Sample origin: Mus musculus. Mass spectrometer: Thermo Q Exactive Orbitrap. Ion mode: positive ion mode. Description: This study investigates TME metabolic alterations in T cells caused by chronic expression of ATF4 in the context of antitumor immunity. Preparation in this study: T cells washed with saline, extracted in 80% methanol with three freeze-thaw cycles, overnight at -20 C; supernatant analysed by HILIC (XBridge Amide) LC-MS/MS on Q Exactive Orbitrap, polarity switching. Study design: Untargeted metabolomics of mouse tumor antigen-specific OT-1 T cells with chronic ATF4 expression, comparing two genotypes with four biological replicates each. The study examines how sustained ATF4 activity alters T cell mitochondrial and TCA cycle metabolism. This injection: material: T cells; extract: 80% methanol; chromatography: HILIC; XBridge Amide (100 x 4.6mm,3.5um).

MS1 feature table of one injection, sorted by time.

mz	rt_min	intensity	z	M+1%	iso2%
214.1266	10.32	3.7e4	-	-	-
91.0519	10.32	3.3e4	-	-	-
156.0805	10.32	3.2e4	-	-	-
112.0869	10.35	1.3e5	-	-	-
163.1328	10.35	9.5e4	-	-	-
348.0434	10.35	7.1e4	-	-	-
123.0844	10.35	6.9e4	-	-	-
308.2174	10.35	6.0e4	-	-	-
301.2117	10.35	5.8e4	-	-	-
653.1287	10.35	5.7e4	-	-	-
243.1700	10.35	5.4e4	-	-	-
204.1593	10.35	5.1e4	-	-	-
160.1078	10.35	5.0e4	-	-	-
214.1183	10.35	4.5e4	-	-	-
236.1390	10.35	3.6e4	-	-	-
294.1543	10.35	3.1e4	-	-	-
188.0917	10.35	3.0e4	-	-	-
371.0246	10.35	2.9e4	-	-	-
117.0658	10.37	1.3e5	-	-	-
203.1137	10.37	6.3e4	-	-	-
90.1107	10.37	4.0e4	-	-	-
132.0968	10.40	6.8e5	-	-	-
102.0549	10.40	2.1e5	-	-	-
148.0542	10.40	2.1e5	-	-	-
236.1489	10.40	1.8e5	-	-	-
615.1729	10.40	1.5e5	-	-	-
637.1556	10.40	1.1e5	-	-	-
145.1337	10.40	1.1e5	-	-	-
152.1433	10.40	9.1e4	-	-	-
260.1143	10.40	6.6e4	-	-	-
84.0574	10.40	6.4e4	-	-	-
157.1699	10.40	5.8e4	-	-	-
152.0473	10.40	5.1e4	-	-	-
231.1237	10.40	4.9e4	-	-	-
229.1004	10.40	3.4e4	-	-	-
111.0916	10.40	3.1e4	-	-	-
171.0762	10.43	2.5e5	-	-	-
166.0532	10.43	2.0e5	-	-	-
84.0444	10.43	1.3e5	-	-	-
331.0761	10.43	8.5e4	-	-	-
347.0499	10.43	7.8e4	-	-	-
184.1079	10.43	7.2e4	-	-	-
145.0973	10.43	6.8e4	-	-	-
297.0689	10.43	5.7e4	-	-	-
499.1078	10.43	5.6e4	-	-	-
180.0765	10.43	3.9e4	-	-	-
94.0651	10.43	3.8e4	-	-	-
203.1025	10.43	3.7e4	-	-	-
86.0600	10.46	1.8e5	-	-	-
87.0441	10.46	1.3e5	-	-	-
355.0507	10.46	1.0e5	-	-	-
339.0767	10.46	9.8e4	-	-	-
223.9718	10.46	9.3e4	-	-	-
148.0682	10.46	7.6e4	-	-	-
137.0706	10.46	6.2e4	-	-	-
377.0325	10.46	6.0e4	-	-	-
375.1975	10.46	4.6e4	-	-	-
185.0322	10.46	3.6e4	-	-	-
130.1227	10.46	3.3e4	-	-	-
222.1235	10.46	3.2e4	-	-	-
210.1235	10.46	2.8e4	-	-	-
328.2226	10.46	2.8e4	-	-	-
230.1397	10.49	5.1e5	-	-	-
207.9981	10.49	2.1e5	-	-	-
192.0240	10.49	1.6e5	-	-	-
132.0827	10.49	1.1e5	-	-	-
231.0973	10.49	9.7e4	-	-	-
145.1084	10.49	8.2e4	-	-	-
151.0962	10.49	7.4e4	-	-	-
156.0655	10.49	7.3e4	-	-	-
139.0975	10.49	7.2e4	-	-	-
151.0866	10.49	7.2e4	-	-	-
393.0066	10.49	6.7e4	-	-	-
111.0553	10.49	6.1e4	-	-	-
208.1078	10.49	5.8e4	-	-	-
386.8477	10.49	5.5e4	-	-	-
222.1122	10.49	5.0e4	-	-	-
431.3866	10.49	4.2e4	-	-	-
181.1081	10.49	4.2e4	-	-	-
143.1176	10.49	3.8e4	-	-	-
290.2069	10.49	3.6e4	-	-	-
142.1223	10.49	3.4e4	-	-	-
257.1493	10.49	2.9e4	-	-	-
159.1683	10.51	7.0e4	-	-	-
768.1186	10.51	6.4e4	-	-	-
342.1804	10.51	3.9e4	-	-	-
216.1225	10.51	3.4e4	-	-	-
190.1183	10.51	3.1e4	-	-	-
265.2383	10.51	3.0e4	-	-	-
118.0941	10.54	4.4e4	-	-	-
233.1491	10.54	3.1e4	-	-	-
132.0843	10.57	1.6e5	-	-	-
132.1194	10.57	1.5e5	-	-	-
110.0601	10.57	5.8e4	-	-	-
257.2222	10.57	5.3e4	-	-	-
193.9824	10.60	1.1e5	-	-	-
166.0800	10.60	6.8e4	-	-	-
150.0758	10.60	4.8e4	-	-	-
243.1337	10.60	4.3e4	-	-	-
212.1392	10.62	6.2e4	-	-	-
190.0973	10.62	5.0e4	-	-	-
142.0864	10.62	4.0e4	-	-	-
168.0907	10.62	2.9e4	-	-	-
296.0654	10.65	6.3e5	-	-	-
280.0916	10.65	5.2e5	1	9	-
259.1131	10.65	4.7e5	-	-	-
560.0778	10.65	3.6e5	1	17	-
118.0827	10.65	1.5e5	-	-	-
215.1177	10.65	8.1e4	-	-	-
582.0589	10.65	4.9e4	-	-	-
236.9880	10.65	4.1e4	-	-	-
183.1239	10.65	2.9e4	-	-	-
167.0926	10.68	9.8e4	-	-	-
190.1436	10.68	8.9e4	-	-	-
385.1283	10.68	5.5e4	-	-	-
209.9562	10.68	4.1e4	-	-	-
204.2262	10.68	3.3e4	-	-	-
118.1006	10.68	3.2e4	-	-	-
294.1543	10.68	3.1e4	-	-	-
247.1659	10.68	2.9e4	-	-	-
132.0969	10.71	6.7e5	-	-	-
174.1276	10.71	1.6e5	-	-	-
102.0662	10.71	3.0e4	-	-	-
148.0967	10.74	2.6e5	-	-	-
178.0085	10.74	8.5e4	-	-	-
133.0550	10.74	6.6e4	-	-	-
348.0172	10.74	4.1e4	-	-	-
168.0766	10.74	3.8e4	-	-	-
272.1852	10.74	3.2e4	-	-	-
150.0135	10.74	3.0e4	-	-	-
153.0658	10.74	3.0e4	-	-	-
106.0499	10.76	8.5e5	1	4	-
285.2167	10.76	4.7e5	1	16	-
166.0933	10.76	5.6e4	-	-	-
309.0777	10.76	4.7e4	-	-	-
598.0331	10.76	4.0e4	-	-	-
192.9984	10.79	3.6e5	-	-	-
177.0244	10.79	2.3e5	-	-	-
171.0164	10.79	1.8e5	-	-	-
155.0427	10.79	1.2e5	-	-	-
168.1228	10.79	6.9e4	-	-	-
207.0874	10.79	4.3e4	-	-	-
347.0332	10.79	4.1e4	-	-	-
228.1955	10.79	4.0e4	-	-	-
363.9913	10.79	4.0e4	-	-	-
144.9818	10.79	3.1e4	-	-	-
113.0345	10.79	3.1e4	-	-	-
133.0555	10.82	8.9e4	-	-	-
134.0573	10.82	8.6e4	-	-	-
88.0393	10.82	6.0e4	-	-	-
74.0236	10.82	5.6e4	-	-	-
149.0709	10.82	4.3e4	-	-	-
325.0512	10.82	4.2e4	-	-	-
99.0917	10.82	4.1e4	-	-	-
146.1288	10.82	3.0e4	-	-	-
87.0553	10.85	1.5e5	-	-	-
238.0447	10.85	9.3e4	-	-	-
254.0185	10.85	6.3e4	-	-	-
647.0462	10.85	5.3e4	-	-	-
96.0556	10.85	4.1e4	-	-	-
256.1750	10.85	3.8e4	-	-	-
118.0715	10.85	3.6e4	-	-	-
140.0815	10.85	3.3e4	-	-	-
203.1581	10.85	3.1e4	-	-	-
263.1387	10.85	3.0e4	-	-	-
132.0737	10.85	2.9e4	-	-	-
160.1160	10.85	2.8e4	-	-	-
75.0634	10.85	2.8e4	-	-	-
181.1333	10.87	1.6e5	-	-	-
740.1405	10.87	1.4e5	-	-	-
375.1139	10.87	1.1e5	-	-	-
150.1123	10.87	9.7e4	-	-	-
231.1429	10.87	7.7e4	-	-	-
157.0604	10.87	6.8e4	-	-	-
96.0443	10.87	6.1e4	-	-	-
202.1436	10.87	3.2e4	-	-	-
271.2012	10.90	6.8e5	1	18	-
69.0448	10.90	1.3e5	-	-	-
762.1194	10.90	4.6e4	-	-	-
152.1181	10.90	4.3e4	-	-	-
83.0628	10.90	3.7e4	-	-	-
166.0801	10.93	5.9e4	-	-	-
170.0923	10.93	3.4e4	-	-	-
630.0693	10.96	2.8e5	1	24	-
646.0432	10.96	2.4e5	-	-	-
668.0251	10.96	1.5e5	-	-	-
178.1224	10.96	1.0e5	-	-	-
214.0585	10.96	9.3e4	-	-	-
652.0514	10.96	7.8e4	-	-	-
204.0861	10.96	7.8e4	-	-	-
198.0863	10.96	5.8e4	-	-	-
130.0652	10.96	5.0e4	-	-	-
118.1226	10.96	5.0e4	-	-	-
260.0526	10.96	4.8e4	-	-	-
228.1704	10.96	2.8e4	-	-	-
160.1330	10.99	4.5e5	1	10	-
133.0991	10.99	2.7e5	-	-	-
159.0764	10.99	1.5e5	-	-	-
109.0760	10.99	6.2e4	-	-	-
126.1024	10.99	4.4e4	-	-	-
158.0923	10.99	3.1e4	-	-	-
245.1857	10.99	2.9e4	-	-	-
158.1650	11.01	7.4e5	-	-	-
239.2478	11.01	1.5e5	1	13	-
169.0970	11.01	9.4e4	-	-	-
113.1073	11.01	7.9e4	-	-	-
176.1278	11.01	7.8e4	-	-	-
222.1960	11.01	6.3e4	-	-	-
243.2427	11.01	6.2e4	-	-	-
683.9972	11.01	5.4e4	-	-	-
215.2229	11.01	4.9e4	-	-	-
138.0546	11.01	3.6e4	-	-	-
200.0228	11.01	3.5e4	-	-	-
104.0529	11.01	3.4e4	-	-	-
188.0917	11.01	3.2e4	-	-	-
116.1070	11.01	2.8e4	-	-	-
167.1178	11.04	1.8e5	-	-	-
132.1193	11.04	1.5e5	-	-	-
189.1788	11.04	1.2e5	-	-	-
139.0864	11.04	1.0e5	-	-	-
257.9325	11.04	9.4e4	-	-	-
62.0602	11.04	9.1e4	-	-	-
361.1825	11.04	6.2e4	-	-	-
245.1129	11.04	5.8e4	-	-	-
274.9588	11.04	5.5e4	-	-	-
279.2790	11.04	5.1e4	-	-	-
128.9537	11.04	5.0e4	-	-	-
186.9952	11.04	4.5e4	-	-	-
272.1502	11.04	4.5e4	-	-	-
60.0640	11.04	4.0e4	-	-	-
153.1384	11.04	4.0e4	-	-	-
231.2177	11.04	2.8e4	-	-	-
132.0974	11.07	5.7e5	-	-	-
199.2168	11.07	3.7e4	-	-	-
118.1009	11.07	3.5e4	-	-	-
183.1239	11.07	3.1e4	-	-	-
81.9878	11.10	4.6e5	-	-	-
158.9218	11.10	3.9e4	-	-	-
132.1214	11.12	1.5e5	-	-	-
144.9272	11.12	1.5e5	-	-	-
152.8882	11.12	3.6e4	-	-	-
134.0708	11.12	3.0e4	-	-	-
208.9724	11.15	1.1e5	-	-	-
98.9188	11.15	3.2e4	-	-	-
165.1384	11.15	2.8e4	-	-	-
615.1524	11.18	8.7e4	-	-	-
360.1493	11.18	6.8e4	-	-	-
112.0757	11.18	3.0e4	-	-	-
132.0970	11.21	6.9e5	-	-	-
118.0820	11.21	1.5e5	-	-	-
132.0853	11.21	1.5e5	-	-	-
136.9336	11.21	1.4e5	-	-	-
79.9865	11.21	8.5e4	-	-	-
203.2229	11.24	4.3e5	1	14	-
147.1619	11.24	7.0e4	-	-	-
198.8661	11.24	4.2e4	-	-	-
199.9388	11.24	4.2e4	-	-	-
251.1276	11.24	3.0e4	-	-	-
196.8682	11.26	2.8e5	-	-	-
158.9124	11.26	1.6e5	-	-	-
310.8091	11.26	7.8e4	-	-	-
312.8075	11.26	6.5e4	-	-	-
348.7649	11.26	6.0e4	-	-	-
85.0841	11.26	4.3e4	-	-	-
350.7634	11.26	2.9e4	-	-	-
96.9277	11.29	3.5e5	-	-	-
395.4100	11.29	2.2e5	-	-	-
276.8312	11.29	1.1e5	-	-	-
265.1116	11.29	9.8e4	-	-	-
311.2437	11.29	9.3e4	-	-	-
312.7981	11.29	8.6e4	-	-	-
286.7744	11.29	7.2e4	-	-	-
284.2692	11.29	6.8e4	-	-	-
232.8415	11.29	6.3e4	-	-	-
294.8448	11.29	5.8e4	-	-	-
245.2334	11.29	4.8e4	-	-	-
153.9571	11.29	3.9e4	-	-	-
203.1583	11.29	2.9e4	-	-	-
214.8405	11.32	2.8e5	-	-	-
136.9451	11.32	2.3e5	-	-	-
132.1130	11.32	1.3e5	-	-	-
362.9039	11.32	7.6e4	-	-	-
121.0164	11.32	7.4e4	-	-	-
233.0782	11.32	6.9e4	-	-	-
80.9868	11.32	6.8e4	-	-	-
350.7532	11.32	6.4e4	-	-	-
250.8077	11.32	6.0e4	-	-	-
376.7870	11.32	5.3e4	-	-	-
434.8291	11.32	5.0e4	-	-	-
136.9358	11.35	3.1e5	-	-	-
268.8085	11.35	2.1e5	-	-	-
176.8836	11.35	1.6e5	-	-	-
310.8187	11.35	1.5e5	-	-	-
118.0826	11.35	1.3e5	-	-	-
234.9072	11.35	8.0e4	-	-	-
180.8715	11.35	7.7e4	-	-	-
164.9351	11.35	7.2e4	-	-	-
252.8346	11.35	7.0e4	-	-	-
270.8066	11.35	6.4e4	-	-	-
136.9213	11.35	5.6e4	-	-	-
312.8167	11.35	5.4e4	-	-	-
408.7951	11.35	5.4e4	-	-	-
374.8267	11.35	5.2e4	-	-	-
204.9064	11.35	4.2e4	-	-	-
340.8294	11.35	3.9e4	-	-	-
366.7858	11.35	3.6e4	-	-	-
140.1066	11.35	3.5e4	-	-	-
79.9815	11.35	3.0e4	-	-	-
214.1184	11.35	2.9e4	-	-	-
196.9612	11.37	6.2e5	-	-	-
96.9277	11.37	4.3e5	-	-	-
702.0704	11.37	3.9e5	1	23	-
193.9979	11.37	3.7e5	-	-	-
290.8831	11.37	3.4e5	-	-	-
264.9275	11.37	3.3e5	-	-	-
334.8731	11.37	2.8e5	-	-	-
430.8706	11.37	2.7e5	-	-	-
414.2146	11.37	2.2e5	1	26	-
206.9818	11.37	2.0e5	-	-	-
238.9131	11.37	1.8e5	-	-	-
740.0268	11.37	1.8e5	1	24	25
122.9244	11.37	1.6e5	-	-	-
372.8285	11.37	1.3e5	-	-	-
208.9976	11.37	1.3e5	-	-	-
274.8519	11.37	1.2e5	-	-	-
205.9615	11.37	1.1e5	-	-	-
168.8620	11.37	1.1e5	-	-	-
241.9978	11.37	8.6e4	-	-	-
374.8079	11.37	7.2e4	-	-	-
124.0588	11.37	6.8e4	-	-	-
530.8268	11.37	6.2e4	-	-	-
151.9509	11.37	6.0e4	-	-	-
98.0003	11.37	5.9e4	-	-	-
291.9747	11.37	5.9e4	-	-	-
310.8469	11.37	5.7e4	-	-	-
266.1513	11.37	5.5e4	-	-	-
152.9352	11.37	5.4e4	-	-	-
528.8475	11.37	5.1e4	-	-	-
77.9264	11.37	5.1e4	-	-	-
212.8701	11.37	5.0e4	-	-	-
252.8051	11.37	4.0e4	-	-	-
214.8496	11.37	3.5e4	-	-	-
156.1383	11.37	3.1e4	-	-	-
138.9193	11.40	8.3e5	-	-	-
156.0420	11.40	4.3e5	-	-	-
114.8927	11.40	2.7e5	-	-	-
174.8958	11.40	2.1e5	-	-	-
605.0176	11.40	2.1e5	-	-	-
358.2516	11.40	2.0e5	-	-	-
140.9361	11.40	2.0e5	-	-	-
212.8514	11.40	1.6e5	-	-	-
210.8725	11.40	1.4e5	-	-	-
79.9921	11.40	1.3e5	-	-	-
140.9173	11.40	1.2e5	-	-	-
238.8756	11.40	1.2e5	-	-	-
338.8316	11.40	1.1e5	-	-	-
305.9902	11.40	1.1e5	-	-	-
432.8679	11.40	1.1e5	-	-	-
336.8520	11.40	1.1e5	-	-	-
198.9594	11.40	1.1e5	-	-	-
308.8490	11.40	1.1e5	-	-	-
642.9731	11.40	9.3e4	-	-	-
220.9013	11.40	9.1e4	-	-	-
336.8707	11.40	8.9e4	-	-	-
292.8817	11.40	8.3e4	-	-	-
136.9316	11.40	8.1e4	-	-	-
136.9580	11.40	8.0e4	-	-	-
195.1603	11.40	7.4e4	-	-	-
432.8501	11.40	7.3e4	-	-	-
234.9292	11.40	7.3e4	-	-	-
195.9960	11.40	6.9e4	-	-	-
165.9666	11.40	6.9e4	-	-	-
386.0255	11.40	6.9e4	-	-	-
274.1048	11.40	6.8e4	-	-	-
170.8595	11.40	6.7e4	-	-	-
396.4133	11.40	6.5e4	-	-	-
213.2073	11.40	6.2e4	-	-	-
234.9270	11.40	5.7e4	-	-	-
438.7874	11.40	5.6e4	-	-	-
136.9503	11.40	5.5e4	-	-	-
188.9115	11.40	3.8e4	-	-	-
226.1313	11.40	3.7e4	-	-	-
532.8064	11.40	3.7e4	-	-	-
79.9977	11.40	3.4e4	-	-	-
584.0879	11.43	4.7e5	1	19	-
136.9458	11.43	2.5e5	-	-	-
348.0696	11.43	1.7e5	-	-	-
136.9472	11.43	1.2e5	-	-	-
358.8340	11.43	6.2e4	-	-	-
336.8897	11.43	5.8e4	-	-	-
109.9168	11.43	5.6e4	-	-	-
116.8909	11.43	5.0e4	-	-	-
276.8499	11.43	4.6e4	-	-	-
308.2176	11.43	4.4e4	-	-	-
195.0763	11.43	4.0e4	-	-	-
274.9094	11.46	3.5e5	-	-	-
414.8968	11.46	3.2e5	-	-	-
132.0658	11.46	2.1e5	-	-	-
335.0733	11.46	1.4e5	-	-	-
258.8782	11.46	1.0e5	-	-	-
